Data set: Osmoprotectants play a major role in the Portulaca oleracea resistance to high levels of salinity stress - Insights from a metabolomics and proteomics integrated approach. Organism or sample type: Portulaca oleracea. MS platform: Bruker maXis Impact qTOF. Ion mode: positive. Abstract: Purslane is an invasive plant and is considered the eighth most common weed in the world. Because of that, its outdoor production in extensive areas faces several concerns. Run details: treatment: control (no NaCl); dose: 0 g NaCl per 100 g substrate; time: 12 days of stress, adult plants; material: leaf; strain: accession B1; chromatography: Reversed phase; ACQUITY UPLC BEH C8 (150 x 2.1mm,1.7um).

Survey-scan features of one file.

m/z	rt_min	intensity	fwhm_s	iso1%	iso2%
397.272	11.15	1.1e3	47	-	-
893.981	11.15	8.8e2	3	-	-
468.389	11.15	8.4e2	24	-	-
810.080	11.16	1.1e3	24	-	-
863.674	11.16	1.1e3	12	-	-
1070.767	11.16	1.0e3	14	-	-
778.567	11.16	1.0e3	10	-	-
367.112	11.16	9.0e2	24	-	-
486.306	11.17	9.8e2	32	-	-
954.679	11.17	9.7e2	8	-	-
879.647	11.17	8.8e2	11	-	-
378.900	11.17	8.6e2	11	-	-
308.192	11.18	7.8e2	6	-	-
758.552	11.18	7.8e2	3	-	-
838.600	11.20	1.2e3	25	-	-
720.191	11.20	8.4e2	23	-	-
789.614	11.20	7.8e2	4	-	-
360.322	11.21	8.3e2	2	-	-
913.999	11.21	7.8e2	3	-	-
495.833	11.22	9.6e2	19	-	-
955.185	11.22	7.8e2	14	-	-
781.060	11.25	9.6e2	7	-	-
816.927	11.26	1.1e3	28	-	-
839.101	11.26	1.0e3	42	-	-
388.254	11.27	1.3e3	159	-	-
810.079	11.27	9.8e2	28	-	-
897.142	11.27	9.6e2	39	-	-
868.121	11.27	8.8e2	8	-	-
758.220	11.28	7.9e2	7	-	-
700.842	11.30	1.1e3	5	-	-
925.661	11.30	9.1e2	4	-	-
541.496	11.30	1.2e3	10	-	-
359.316	11.30	1.0e3	27	-	-
777.896	11.30	8.7e2	22	-	-
431.242	11.30	8.4e2	6	-	-
984.205	11.30	8.0e2	8	-	-
894.650	11.30	8.0e2	4	-	-
758.551	11.31	9.2e2	6	-	-
316.869	11.31	8.3e2	5	-	-
671.598	11.32	1.0e3	5	-	-
